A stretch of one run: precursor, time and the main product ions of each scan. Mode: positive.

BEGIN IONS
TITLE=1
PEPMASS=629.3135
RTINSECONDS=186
202.0198 1
404.4116 1
426.6550 1
437.2371 1
445.7540 1
494.2224 1
522.0294 1
523.1919 1
538.2457 1
542.0971 1
586.2692 1
618.6541 1
627.3158 3
629.3176 100
END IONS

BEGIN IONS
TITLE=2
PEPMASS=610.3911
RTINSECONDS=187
89.0590 17
133.0852 20
177.1112 10
221.1378 3
591.3587 44
592.3618 13
593.3653 3
608.3853 100
610.3913 7
END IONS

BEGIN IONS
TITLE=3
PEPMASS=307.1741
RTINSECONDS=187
89.0586 100
90.0627 14
133.0841 61
136.0728 14
144.0770 77
166.0893 73
177.1105 16
188.1012 42
191.0735 11
217.0880 11
221.1381 14
232.1268 15
289.1519 11
305.1448 12
END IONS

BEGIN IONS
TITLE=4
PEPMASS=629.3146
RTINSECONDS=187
87.0421 1
133.0828 1
221.1366 1
234.1104 1
263.1440 1
315.1508 2
315.6607 1
344.8858 1
345.1043 1
438.9914 1
485.3675 1
627.3159 5
627.7523 1
629.3146 100
END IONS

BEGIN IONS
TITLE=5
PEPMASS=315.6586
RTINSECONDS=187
89.0583 8
144.0786 7
166.0899 9
174.0725 6
189.0424 8
196.0883 6
207.0515 7
218.0979 9
233.0689 9
251.0818 7
271.1312 15
277.0947 13
293.1438 28
315.6584 100
END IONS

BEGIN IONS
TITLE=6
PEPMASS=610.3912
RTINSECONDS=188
89.0590 17
133.0849 19
177.1108 9
221.1375 3
591.3585 44
592.3619 13
593.3661 2
608.3851 100
610.3916 6
END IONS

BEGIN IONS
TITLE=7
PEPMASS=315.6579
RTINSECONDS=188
89.0578 22
133.0858 15
144.0742 15
161.0648 23
196.0873 25
207.0515 13
218.0955 17
233.0666 34
240.1132 15
251.0842 28
277.0935 22
293.1430 40
295.1071 12
315.6598 100
END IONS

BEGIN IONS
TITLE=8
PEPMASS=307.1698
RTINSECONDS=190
83.0888 5
126.0915 24
136.0777 23
137.0812 9
138.0902 47
152.0662 10
164.0700 100
165.0762 9
170.0842 8
182.0838 30
289.1531 24
291.1667 17
305.1588 10
307.1674 9
END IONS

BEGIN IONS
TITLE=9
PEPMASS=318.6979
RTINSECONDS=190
80.0538 16
87.0428 6
89.0590 89
102.0668 29
111.0740 7
124.0803 15
133.0851 100
142.0914 6
146.0937 19
151.0956 5
155.0982 31
177.1114 34
199.1266 10
221.1352 11
END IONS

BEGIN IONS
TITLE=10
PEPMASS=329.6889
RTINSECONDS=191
89.0583 100
90.0645 7
122.0622 6
133.0859 68
144.0768 65
166.0881 64
167.0776 6
175.0932 9
177.1125 39
188.1030 33
195.1249 7
210.1146 12
221.1351 12
254.1416 7
END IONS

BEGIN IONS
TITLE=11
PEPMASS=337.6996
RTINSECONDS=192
89.0588 88
133.0845 100
144.0750 29
166.0901 59
177.1088 27
188.1049 39
196.0865 22
207.0526 18
218.0951 16
232.1283 18
233.0661 23
277.1004 18
315.1571 29
329.1870 33
END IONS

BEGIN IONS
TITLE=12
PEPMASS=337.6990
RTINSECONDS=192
89.0587 99
133.0851 100
144.0772 79
161.0640 33
166.0897 40
177.1136 40
188.1030 33
196.0831 23
210.1136 31
232.1286 22
240.1172 21
277.0948 21
315.1623 23
329.1842 30
END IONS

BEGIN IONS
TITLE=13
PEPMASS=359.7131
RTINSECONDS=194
89.0594 100
133.0838 44
144.0753 52
166.0902 39
177.1126 34
188.1031 31
207.0522 8
210.1176 32
221.1349 11
232.1281 10
233.0728 8
337.1722 16
351.2045 28
351.7031 9
END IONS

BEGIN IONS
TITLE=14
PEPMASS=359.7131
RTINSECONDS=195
89.0588 100
133.0850 72
144.0750 40
163.0273 16
166.0897 63
177.1133 36
188.1037 40
210.1149 23
221.1388 18
232.1271 28
233.0674 14
337.1683 24
351.2020 50
351.7067 14
END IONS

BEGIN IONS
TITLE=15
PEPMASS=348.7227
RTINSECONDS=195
89.0589 88
124.0797 17
133.0857 100
144.0775 19
146.0939 13
155.0979 30
164.1050 11
166.0900 28
177.1115 57
188.1013 9
199.1242 19
210.1159 13
221.1384 23
340.2089 11
END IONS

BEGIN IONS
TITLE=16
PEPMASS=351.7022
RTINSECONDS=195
89.0591 100
133.0840 56
138.0905 5
144.0753 49
166.0891 43
173.0759 5
177.1124 25
188.1018 39
192.1009 8
207.1115 6
208.1183 11
210.1173 20
221.1358 20
232.1295 7
END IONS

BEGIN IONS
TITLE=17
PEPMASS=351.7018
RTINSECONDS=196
89.0598 100
133.0853 49
134.0858 9
144.0773 67
155.1046 7
166.0471 8
166.0899 55
177.1116 40
178.1135 7
188.1029 25
207.1148 9
210.1182 23
221.1366 12
283.1709 29
END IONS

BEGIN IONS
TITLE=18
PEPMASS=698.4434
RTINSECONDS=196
87.0444 3
89.0588 22
131.0685 3
133.0847 28
134.0898 3
175.0976 3
177.1120 12
265.1652 3
353.2094 2
679.4124 29
680.4105 8
681.4175 3
696.4380 100
698.4478 8
END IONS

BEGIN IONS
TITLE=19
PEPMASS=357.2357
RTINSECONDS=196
89.0586 100
133.0848 55
155.1005 23
161.0665 14
166.0906 35
177.1104 36
188.1072 13
199.1263 26
207.0501 42
210.1190 26
340.2064 39
340.7121 23
348.7188 19
351.2029 39
END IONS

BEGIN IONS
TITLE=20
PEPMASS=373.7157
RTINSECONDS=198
89.0589 100
131.0667 5
133.0849 79
134.0894 10
144.0771 38
166.0885 62
175.0942 6
177.1090 33
188.1014 41
210.1139 24
221.1363 21
254.1404 8
261.1305 10
283.1726 10
END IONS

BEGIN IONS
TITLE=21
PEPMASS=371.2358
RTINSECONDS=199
80.0543 10
89.0591 100
102.0677 7
124.0800 19
133.0844 95
155.0979 17
166.0902 27
177.1115 61
188.1035 19
199.1271 9
221.1371 28
243.1516 11
362.2283 9
369.1847 8
END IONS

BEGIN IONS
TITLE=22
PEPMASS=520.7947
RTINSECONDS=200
89.0585 82
114.0538 18
133.0858 100
175.0908 21
233.0801 29
349.1787 24
393.2044 22
490.2756 39
499.2919 20
501.7988 23
509.8130 21
510.3053 23
512.2853 45
512.7853 48
END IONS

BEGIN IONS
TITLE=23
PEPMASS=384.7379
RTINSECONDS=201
80.0544 15
89.0590 100
102.0668 19
124.0797 28
133.0852 93
134.0887 10
146.0950 9
155.1004 22
164.1057 10
168.1037 7
175.0958 5
177.1115 47
199.1214 8
221.1376 15
END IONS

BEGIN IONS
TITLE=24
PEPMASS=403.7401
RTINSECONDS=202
89.0586 100
102.0694 12
133.0844 83
144.0780 48
166.0906 47
177.1126 56
188.1024 64
210.1146 36
232.1290 22
254.1396 13
276.1545 13
384.2407 23
395.2267 78
395.7309 18
END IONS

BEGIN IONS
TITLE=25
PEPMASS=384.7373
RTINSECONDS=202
80.0550 8
89.0589 100
102.0658 8
111.0756 6
124.0794 21
133.0852 65
146.0923 13
147.0967 4
155.0995 21
168.1078 6
177.1117 48
178.1209 4
199.1215 6
221.1374 10
END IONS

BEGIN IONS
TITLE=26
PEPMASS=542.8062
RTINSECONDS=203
89.0592 39
95.0466 12
133.0833 50
175.0947 13
195.1300 14
305.1563 13
371.2335 16
393.2104 36
501.2856 12
523.3007 31
523.8143 14
534.2954 100
534.7963 24
535.2930 16
END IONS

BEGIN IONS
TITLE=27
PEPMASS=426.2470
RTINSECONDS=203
89.0592 100
131.0676 14
133.0835 48
144.0764 23
166.0651 19
166.0882 28
177.1086 60
188.1019 35
221.1375 29
232.1267 33
263.1465 15
373.2177 14
417.2436 95
417.7442 16
END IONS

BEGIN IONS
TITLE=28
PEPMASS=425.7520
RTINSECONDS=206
89.0590 100
102.0682 13
124.0773 10
133.0840 70
144.0748 24
166.0912 24
177.1127 14
188.1040 37
199.1296 18
221.1397 20
254.1404 11
406.7484 11
417.2359 61
417.7440 14
END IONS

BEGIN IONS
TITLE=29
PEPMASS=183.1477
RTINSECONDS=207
85.0630 5
87.0444 5
97.9670 13
109.0311 4
116.0016 7
122.9943 4
136.0731 7
138.9644 4
141.9610 4
156.0307 8
156.1379 100
172.0431 5
179.9822 4
183.1471 41
END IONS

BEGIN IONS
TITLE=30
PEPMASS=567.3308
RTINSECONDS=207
89.0590 64
133.0841 100
151.0973 23
177.1111 53
219.1236 18
239.1497 14
243.1214 21
261.1307 14
556.3089 28
556.8130 27
564.2989 21
564.7943 20
564.8310 14
565.3453 14
END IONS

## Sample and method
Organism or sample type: Homo sapiens
Mass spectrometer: maXis
Study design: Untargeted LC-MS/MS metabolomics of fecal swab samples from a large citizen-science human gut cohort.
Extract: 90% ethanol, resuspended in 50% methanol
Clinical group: unhealthy (not otherwise specified)
Material: feces
Study: AmericanGut3K dataset
Accession: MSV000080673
